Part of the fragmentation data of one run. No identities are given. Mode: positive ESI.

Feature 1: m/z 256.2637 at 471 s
83.0818 6
85.0633 6
85.1032 5
98.0919 4
99.0770 4
188.0692 5
239.1483 5
256.2673 100

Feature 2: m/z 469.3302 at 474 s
135.1199 6
187.0384 43
188.0489 5
205.0388 3
215.1765 3
246.2356 3
258.1586 3
289.3009 3
297.2501 4
423.3454 3
466.3885 6
466.5403 9
467.3775 4
469.3287 100

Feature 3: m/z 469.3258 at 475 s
184.1306 7
187.0357 70
188.0790 7
249.2136 6
289.2876 7
383.2058 6
397.3367 6
406.3076 12
409.3349 6
438.8381 8
451.4270 7
466.3210 14
467.3049 7
469.3296 100

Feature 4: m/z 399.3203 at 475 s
95.0845 11
107.0842 10
144.0826 11
157.1023 12
175.1120 12
175.1528 12
257.1991 9
312.2138 9
329.2480 10
339.2737 15
381.3127 13
382.4082 9
397.2914 8
399.3250 100

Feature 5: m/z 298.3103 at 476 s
79.0579 6
89.0545 5
97.0979 5
121.1020 5
165.1641 4
187.1511 4
226.1144 6
239.1969 4
240.2286 5
256.2647 89
257.2646 16
282.3163 26
296.2972 14
298.3122 100

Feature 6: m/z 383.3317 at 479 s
81.0701 14
95.0864 11
119.0862 16
133.1047 8
135.1174 13
143.0793 7
145.1040 14
149.1362 7
163.1447 7
213.1733 7
255.2076 9
256.2101 7
338.3450 7
383.3348 100

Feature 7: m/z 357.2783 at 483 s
120.0873 9
135.1155 12
160.1005 8
161.1319 7
163.1463 8
177.1668 7
193.1197 5
195.1368 6
215.1728 6
227.1746 6
236.1200 5
338.3483 9
355.3698 6
357.2811 100

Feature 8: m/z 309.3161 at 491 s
83.0863 4
85.1018 3
86.0978 3
88.0428 3
95.0908 7
109.1018 7
111.1157 6
139.1511 3
151.1458 2
165.1634 3
170.1584 4
239.2388 3
270.2772 7
309.3152 100

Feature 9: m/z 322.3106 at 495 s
85.0526 4
86.0928 3
98.9849 3
135.1157 3
151.1243 3
237.1844 3
237.2181 3
242.9037 5
262.2368 5
269.3037 3
280.0722 5
282.2838 12
320.3081 6
322.3107 100

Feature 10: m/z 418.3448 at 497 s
123.0774 4
136.0513 4
137.1340 5
138.0633 9
150.0652 31
153.0528 4
177.0916 100
178.0911 5
205.1246 4
263.2665 4
264.2721 4
416.2798 4
416.3451 7
418.3471 38

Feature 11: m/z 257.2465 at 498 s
113.1332 11
130.0642 13
146.0603 29
147.0671 16
175.0663 100
176.0728 19
188.0695 25
202.0871 18
203.0993 11
229.1884 11
229.2157 30
237.2794 19
238.1412 12
257.2458 87

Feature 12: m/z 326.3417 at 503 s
85.1020 9
89.0580 5
97.1083 5
159.1166 4
185.1187 4
186.1336 4
186.2240 8
216.1770 4
284.3051 4
290.3022 5
312.7159 5
323.8217 4
324.3255 12
326.3439 100

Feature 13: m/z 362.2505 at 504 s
81.0725 2
98.0586 2
148.1056 2
163.1248 2
165.0263 10
166.0283 2
167.0153 2
178.0316 3
179.0406 2
248.2015 2
345.3284 3
359.6837 2
360.3247 29
362.2520 100

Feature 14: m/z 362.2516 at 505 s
81.0729 2
124.0730 1
149.1074 5
165.0234 12
166.0283 1
167.0140 1
178.0329 6
191.0351 1
202.0576 1
217.1930 1
308.8753 2
335.1811 1
360.3270 23
362.2518 100

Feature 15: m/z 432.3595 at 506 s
98.9830 100
151.0753 67
152.0836 31
163.0786 9
164.0840 34
165.0895 15
189.0917 42
190.0946 11
191.1039 22
192.1102 11
208.0408 16
414.3541 17
430.3701 9
432.3595 93

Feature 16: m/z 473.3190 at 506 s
98.9821 10
111.1163 6
123.1158 6
173.0341 10
249.0676 51
305.1306 62
306.1320 13
361.1925 100
362.1963 32
417.2536 67
418.2715 9
454.4252 25
471.3243 7
473.3216 87

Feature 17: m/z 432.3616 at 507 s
98.9844 14
151.0751 11
152.0824 15
163.0751 4
164.0834 33
165.0879 4
173.0980 5
175.0755 3
189.0909 16
191.1065 100
192.1116 15
203.1099 3
414.3498 10
432.3602 84

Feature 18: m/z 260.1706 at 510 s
146.0602 11
147.0641 6
148.0655 3
175.0628 100
176.0670 19
188.0701 21
189.0728 4
190.0816 6
258.2785 6

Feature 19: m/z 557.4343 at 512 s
86.0591 53
117.0911 71
121.0965 49
124.0811 56
125.0817 60
187.1489 53
190.1147 55
224.8195 55
282.1985 51
284.2960 81
520.5268 64
554.4337 48
555.3777 100
555.4465 64

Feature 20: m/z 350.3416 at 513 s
98.9876 3
104.1098 2
107.0848 3
112.0767 8
154.1167 2
168.1360 2
184.0753 22
196.1684 2
241.0299 3
264.2657 12
265.2796 3
331.3239 9
348.3379 5
350.3412 100

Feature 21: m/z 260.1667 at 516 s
146.0579 2
147.0676 1
175.0632 17
176.0669 2
188.0718 3
189.0746 1
258.2805 1
260.1648 100

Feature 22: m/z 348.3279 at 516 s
81.0339 4
84.0794 3
95.0526 5
110.0592 3
112.0755 3
123.0821 3
138.0692 4
142.1232 3
145.1063 3
261.1367 3
329.2152 3
331.2700 3
346.3446 3
348.3273 100

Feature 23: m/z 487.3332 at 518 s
104.0688 24
120.0793 11
187.0535 12
263.0826 39
264.0867 10
319.1434 35
375.2095 100
376.2086 18
431.2724 51
432.2739 12
442.2751 11
444.3863 11
465.2801 12
487.3353 89

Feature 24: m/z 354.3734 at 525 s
83.0845 3
86.0956 4
128.1110 4
177.8241 5
184.0719 8
256.2645 3
264.2721 7
265.2798 4
284.2943 13
338.1239 5
338.3417 9
339.3422 4
352.3520 10
354.3724 100

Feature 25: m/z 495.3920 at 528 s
80.9730 3
83.0842 5
98.9835 100
109.1004 3
116.9955 5
187.0374 3
267.1731 25
268.1748 5
285.1869 2
435.3591 25
436.3580 3
437.3634 3
457.3373 9
493.4674 3

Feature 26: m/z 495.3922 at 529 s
85.1011 2
98.9840 100
116.9944 6
267.1721 19
268.1708 1
435.3631 22
436.3629 7
437.3651 1
457.3391 4
458.3423 2
479.4445 1
493.3511 1
493.4619 2
493.5486 3

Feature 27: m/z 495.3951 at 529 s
80.9735 2
85.1016 3
98.9838 100
100.9880 2
116.9930 6
123.1175 2
267.1733 24
268.1760 4
285.1834 1
435.3594 20
436.3645 3
457.3434 4
492.4356 2
493.3782 1

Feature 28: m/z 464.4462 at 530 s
95.0852 4
98.9841 19
116.9933 4
153.0559 3
223.0680 4
236.2378 4
264.2681 100
265.2699 24
282.2817 15
283.2759 5
446.4269 5
461.3603 3
462.3900 4
464.4487 56

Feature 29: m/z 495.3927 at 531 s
98.9838 100
99.1180 1
111.0811 1
116.9948 5
166.0893 1
267.1714 17
268.1732 5
285.1823 2
435.3598 27
436.3628 5
457.3445 3
493.4086 2
493.4910 1
493.5438 1

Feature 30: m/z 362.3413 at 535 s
124.0770 3
126.0918 4
137.0794 4
175.1045 4
180.1809 3
212.1489 3
255.1177 3
275.9960 5
295.3248 4
320.3322 12
331.2299 7
345.3205 5
360.3640 5
362.3433 100

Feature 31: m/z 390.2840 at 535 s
89.0599 2
143.0804 2
149.1126 4
165.0237 14
166.0326 3
178.0336 8
208.0574 2
255.1780 2
278.2830 2
355.0730 2
372.3600 2
388.3333 2
388.3662 3
390.2842 100

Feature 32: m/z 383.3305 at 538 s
97.0657 13
109.0655 23
145.1000 6
173.1021 10
209.1364 6
225.1650 6
245.2297 11
246.2317 5
340.3510 13
341.3653 8
364.3156 11
365.3182 9
381.3167 14
383.3356 100

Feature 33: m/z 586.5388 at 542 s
264.2683 51
284.2888 41
301.1524 30
348.2581 25
366.2691 30
532.5084 27
548.5440 50
550.5214 45
551.5123 46
566.5507 43
568.5299 66
583.5837 25
584.4174 26
586.5438 100

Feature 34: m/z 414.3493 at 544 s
123.0796 4
135.0787 3
150.0663 14
151.0751 65
152.0816 7
163.1086 2
164.0811 4
177.0921 3
191.1073 14
206.1270 2
213.1858 3
396.4160 3
412.3655 4
414.3479 100

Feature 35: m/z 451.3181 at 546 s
97.1030 2
98.9818 2
132.0999 4
133.1026 2
178.1134 1
187.0370 100
188.0378 13
191.1093 2
205.0459 5
433.4170 1
436.4155 2
449.1968 2
449.3667 2
451.3181 81

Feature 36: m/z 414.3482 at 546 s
119.0855 2
122.0723 2
123.0794 3
150.0677 10
151.0751 46
152.0803 5
164.0831 2
175.0778 2
177.0929 2
191.1070 10
205.1239 2
395.3670 4
412.3638 2
414.3499 100

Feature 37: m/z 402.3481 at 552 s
136.0512 15
137.0615 21
138.0676 14
150.0663 4
151.0737 5
163.0762 4
164.0851 3
177.0893 36
321.3368 3
376.3439 4
382.4080 3
400.3481 4
400.3687 4
402.3510 100

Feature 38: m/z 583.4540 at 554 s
98.9847 9
123.1166 18
145.1005 9
163.1477 7
171.1200 8
233.1743 8
267.1660 8
283.2655 9
564.5614 8
580.5495 7
581.4040 11
581.4508 7
581.5287 11
583.4578 100

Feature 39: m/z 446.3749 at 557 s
81.0730 9
97.1004 11
165.0896 33
175.0760 16
176.0841 17
189.0906 12
191.1072 13
203.1069 45
204.1116 9
217.1240 28
218.1257 12
428.3647 100
429.3689 33
446.3738 54

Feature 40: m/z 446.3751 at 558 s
139.0734 30
164.0818 18
165.0919 41
176.0805 17
180.1052 15
203.1066 31
204.1113 12
205.1206 13
217.1201 18
307.2989 12
428.3663 100
429.3674 37
444.3399 16
446.3716 63

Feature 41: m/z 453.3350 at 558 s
98.9838 9
116.9946 4
187.0352 60
188.0408 9
190.0865 4
205.0401 3
430.8314 3
436.8053 3
438.9518 3
450.4290 3
451.3776 4
451.4295 3
451.4557 3
453.3331 100

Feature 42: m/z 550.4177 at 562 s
91.0535 14
121.0961 16
135.1161 17
156.0938 17
157.1009 27
165.0710 15
185.1371 21
262.2513 17
458.3522 15
536.4996 19
548.3923 17
548.4314 16
548.4663 22
550.4205 100

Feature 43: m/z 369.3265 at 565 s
86.0953 11
93.0686 4
186.1136 16
187.1227 29
199.1237 10
200.1311 5
213.1288 6
240.1626 4
282.3170 5
352.2913 5
354.3118 6
367.3007 4
367.3341 9
369.3287 100

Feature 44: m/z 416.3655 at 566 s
119.0838 6
124.0874 4
145.1003 3
150.0653 14
151.0752 100
152.0777 10
165.0970 3
177.0917 4
191.1052 26
192.1044 3
205.1211 8
387.3288 4
414.3718 27
416.3650 100

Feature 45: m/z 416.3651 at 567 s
122.0725 2
123.0793 5
125.1329 2
135.0811 2
149.0972 3
150.0674 17
151.0757 71
152.0819 11
177.0901 5
191.1068 17
192.1077 2
219.1393 2
414.3752 26
416.3650 100

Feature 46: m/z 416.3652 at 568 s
122.0721 1
123.0809 3
138.0661 2
150.0675 9
151.0752 47
152.0799 8
163.0756 1
164.0807 1
177.0906 4
191.1076 12
205.1240 3
413.3695 1
414.3723 8
416.3650 100

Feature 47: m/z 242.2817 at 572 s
127.0638 4
141.0443 3
145.0834 7
187.0945 3
242.2834 100

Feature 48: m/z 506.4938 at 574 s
240.1485 6
252.2704 7
264.2693 100
265.2712 13
282.2768 11
294.2762 5
477.4778 5
488.4830 11
489.3218 5
503.2880 24
503.3593 9
504.2811 9
504.3735 19
506.4957 52

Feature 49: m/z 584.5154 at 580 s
247.2408 7
252.2651 17
253.2745 10
265.2540 21
266.2521 10
270.2743 12
283.2617 26
506.4916 7
507.4978 10
524.5062 100
525.5133 30
566.5194 45
567.5165 23
582.4590 8

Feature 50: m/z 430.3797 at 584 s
139.0717 4
163.1102 4
164.0828 10
165.0900 100
166.0925 7
173.1334 6
175.1115 4
177.0908 13
178.0943 7
191.1057 8
205.1176 7
219.1380 7
401.3442 5
430.3776 86

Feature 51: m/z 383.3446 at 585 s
97.0659 8
147.0975 6
173.1051 8
186.1113 5
187.1226 36
188.1283 14
197.1076 7
211.1262 18
212.1259 19
214.1368 8
325.1486 8
366.3115 6
381.3267 100
383.3422 78

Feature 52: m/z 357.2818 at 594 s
120.0891 8
123.1153 9
145.0981 11
147.1194 9
159.1129 10
173.1317 13
175.1470 16
180.9773 10
196.1435 9
247.1681 17
249.1838 13
321.2556 11
339.2721 10
357.2773 100

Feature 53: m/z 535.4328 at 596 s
149.1356 5
175.1516 4
177.1639 8
215.1759 4
252.2735 17
264.2692 100
265.2719 10
282.2783 18
490.4941 7
502.4987 9
520.5079 61
521.5143 7
533.4290 13
535.4338 5

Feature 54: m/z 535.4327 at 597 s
81.0687 3
135.1158 3
137.1331 5
149.1331 4
252.2752 10
264.2689 100
265.2720 5
282.2760 9
283.2812 3
444.3610 3
502.5034 4
520.5117 40
521.5186 5
535.4287 5

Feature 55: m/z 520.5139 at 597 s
149.1313 4
247.2428 5
252.2693 25
253.2677 6
264.2389 10
264.2713 100
265.2720 26
282.2782 11
293.0495 6
487.4033 5
490.5087 5
502.4982 24
503.5232 12
520.5103 54

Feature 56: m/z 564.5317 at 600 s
252.2690 15
264.2653 100
265.2704 33
267.2738 11
280.2563 12
282.2800 22
508.5296 10
528.5125 11
546.5289 94
547.5203 19
561.3292 17
561.4981 18
561.5336 13
562.5137 12

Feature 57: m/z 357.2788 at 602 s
121.0738 5
133.1019 6
149.0973 6
149.1295 8
185.1351 6
195.1380 7
209.1502 5
215.1763 7
221.1531 6
223.1727 6
247.1717 6
355.2414 6
355.2647 10
357.2820 100

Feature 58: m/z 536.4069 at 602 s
252.2727 7
255.0861 11
264.2686 25
265.2675 6
270.1107 19
270.2794 16
282.2851 6
520.5176 19
521.5051 6
522.5271 24
533.4315 37
534.4308 32
534.5114 8
536.4102 100

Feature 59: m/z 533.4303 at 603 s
101.0675 6
119.0885 5
178.0866 6
205.0942 6
255.0883 19
256.0926 6
258.1096 8
264.2744 9
270.1133 25
271.1148 6
531.3053 10
531.3566 9
531.3890 9
533.4308 100

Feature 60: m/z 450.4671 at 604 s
83.0867 10
98.9870 16
131.0849 9
157.1039 10
186.2195 17
187.0414 7
205.0463 7
217.1740 7
308.2922 12
367.3621 7
447.4282 9
448.3005 10
448.3482 8
450.4686 100

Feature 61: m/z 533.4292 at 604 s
151.0757 13
204.1174 7
242.1228 15
255.0870 33
256.0927 10
258.1122 17
264.2668 10
267.1353 7
269.1079 6
270.1126 64
360.3280 6
472.3759 6
531.3852 23
533.4310 100

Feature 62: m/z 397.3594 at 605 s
83.0854 14
121.1068 3
123.9138 5
172.0993 4
174.1135 4
186.1154 8
187.1219 57
188.1256 3
213.1434 6
269.2079 5
287.2759 4
395.3608 7
395.4031 7
397.3587 100

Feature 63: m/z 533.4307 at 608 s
166.0878 5
178.0883 16
204.1894 5
255.0864 14
257.0978 8
264.2605 6
269.1047 6
270.1125 23
282.2815 9
400.3606 6
443.3621 5
531.3010 7
531.3861 14
533.4321 100

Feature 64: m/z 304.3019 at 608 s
91.0466 7
190.0255 5
212.2374 6
226.0695 6
286.2974 4
291.1228 6
304.2992 100

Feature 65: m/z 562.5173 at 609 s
210.0756 10
310.2990 15
457.2742 22
457.4675 10
547.5250 9
559.3817 66
559.4661 16
560.2966 8
560.3882 26
560.4254 12
560.5029 12
560.5335 17
560.5795 11
562.5146 100

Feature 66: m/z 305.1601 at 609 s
80.0483 4
91.0536 17
103.9228 7
136.1129 6
148.9368 5
175.0650 5
212.2413 9
213.2402 4
220.1687 4
258.0162 8
303.1357 14
305.1582 100

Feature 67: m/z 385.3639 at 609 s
82.0736 27
89.0635 86
121.0863 45
159.0930 36
173.1044 34
177.1633 42
187.1215 61
232.8860 32
338.3890 45
342.1967 28
368.3946 86
371.2389 30
383.2769 100
383.4458 50

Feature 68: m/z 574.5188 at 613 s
85.0988 8
97.0623 6
163.0870 6
163.1281 8
176.1474 7
233.2217 9
436.3918 6
527.3664 8
541.4908 7
551.2979 8
572.4928 9
572.5404 15
572.5867 7
574.5203 100

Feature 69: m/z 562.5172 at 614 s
181.0657 5
281.3014 7
282.2809 10
310.3129 12
516.3190 10
516.3732 5
542.5313 5
548.5452 6
559.3825 31
559.4740 5
559.5753 6
560.3881 22
560.5150 14
562.5143 100

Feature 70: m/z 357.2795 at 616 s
83.0852 9
119.0766 10
133.1036 9
135.1140 16
163.1495 10
175.1468 10
195.1352 10
204.1511 8
209.1578 11
215.1751 20
261.1897 11
339.2643 10
355.2459 14
357.2807 100

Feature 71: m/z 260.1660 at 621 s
86.1041 2
93.1245 2
94.9162 1
146.0610 1
147.0605 2
148.0768 3
175.0632 19
176.0674 2
188.0686 5
189.0777 2
190.0909 1
211.1494 2
241.2133 1
260.1645 100

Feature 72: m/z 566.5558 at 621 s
111.1172 11
238.2513 12
282.2774 23
284.3025 31
285.3022 11
310.3098 29
311.2997 14
327.3381 28
546.5157 11
548.5407 35
549.5410 18
564.4714 19
564.5239 16
566.5583 100

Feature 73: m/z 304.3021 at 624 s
91.0531 14
92.0568 15
212.2400 12
233.1799 11
244.1295 13
302.3114 28
304.3026 100

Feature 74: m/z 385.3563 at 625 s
147.0974 4
151.1502 3
159.0911 4
160.0957 9
173.1061 10
173.8842 3
237.8195 4
238.9151 7
338.3644 3
368.3673 3
383.2772 17
383.4143 4
383.4600 3
385.3585 100

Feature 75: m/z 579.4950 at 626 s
124.0776 12
265.2468 12
282.2813 7
297.2782 18
436.3945 9
437.3997 12
454.3998 27
456.4212 65
457.4207 11
561.4810 10
576.4372 7
576.5294 9
577.5253 6
579.4882 100

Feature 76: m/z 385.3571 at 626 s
135.0048 3
159.0897 7
160.1032 8
161.1090 3
173.1072 11
174.1130 6
213.1385 3
341.1920 5
368.3892 3
373.3391 2
383.2666 3
383.3855 3
383.4436 3
385.3574 100

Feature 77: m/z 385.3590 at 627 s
109.0964 3
160.1024 7
173.1079 7
187.1240 3
214.7930 3
243.1859 3
244.1876 2
247.0950 3
368.3818 2
373.0395 4
383.1983 2
383.2838 5
383.3972 4
385.3573 100

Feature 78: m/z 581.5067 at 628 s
264.2660 8
341.3557 4
436.3901 6
438.4054 7
442.4068 5
456.4218 72
457.4266 31
458.4212 4
563.4997 8
564.4922 5
579.3861 6
579.4849 13
579.5627 5
581.5037 100

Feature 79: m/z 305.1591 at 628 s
88.0743 41
91.0531 35
92.0593 35
134.0934 24
190.0242 35
212.2380 56
213.2448 29
233.1376 45
246.0993 33
267.1519 32
303.1391 100
303.2233 35

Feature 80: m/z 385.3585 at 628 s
145.0507 3
160.1012 6
161.1050 3
162.0843 4
229.1640 3
301.2613 3
313.2647 2
339.7322 4
341.2025 3
368.4061 3
382.4415 2
383.2777 15
383.4453 12
385.3607 100

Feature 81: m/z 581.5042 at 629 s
126.0891 3
264.2750 3
438.4083 7
439.3969 4
456.4224 52
457.4254 20
458.4326 4
560.5406 5
563.5115 4
578.4783 4
578.6058 3
579.4835 7
579.5869 4
581.5036 100

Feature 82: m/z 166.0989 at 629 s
83.0590 6
84.0458 6
107.0594 6
123.0923 7
124.0857 100
125.0851 16
139.0973 6
148.0931 6
149.0857 7
166.0981 65

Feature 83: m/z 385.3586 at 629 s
95.0495 3
173.1109 8
207.0521 3
229.1710 4
243.2092 2
338.3479 2
339.2852 3
341.1995 2
368.3941 3
369.2934 3
383.2721 5
383.3455 3
383.4426 7
385.3583 100

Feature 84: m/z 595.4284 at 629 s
210.0779 23
231.9247 13
265.2480 14
283.2589 19
310.3090 18
450.4042 23
467.4351 15
579.3842 21
580.3923 17
593.3323 15
593.4396 19
593.5018 23
593.6177 13
595.4208 100

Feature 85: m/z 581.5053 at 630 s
195.1498 7
264.2758 7
324.3278 7
341.3565 6
438.4075 6
439.4215 11
456.4240 98
457.4235 30
563.4929 15
564.4945 8
578.4558 8
579.3771 5
579.5692 6
581.5031 100

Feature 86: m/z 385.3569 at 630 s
87.0432 3
96.0884 3
139.0751 3
160.1012 3
173.1113 4
215.1585 4
338.3359 2
341.1971 6
358.3115 3
368.3927 3
369.3299 2
383.2795 4
383.4454 6
385.3571 100

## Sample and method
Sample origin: Homo sapiens
Mass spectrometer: maXis impact HD
Preparation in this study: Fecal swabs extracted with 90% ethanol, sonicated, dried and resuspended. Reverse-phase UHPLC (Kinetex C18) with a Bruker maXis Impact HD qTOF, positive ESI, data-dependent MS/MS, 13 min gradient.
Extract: 90% ethanol-water
Material: stool (fecal swab)
Method: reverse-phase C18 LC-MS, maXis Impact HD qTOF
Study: American Gut Phase 1 - Metabolomics
Tags: human, stool, fecal, metabolome
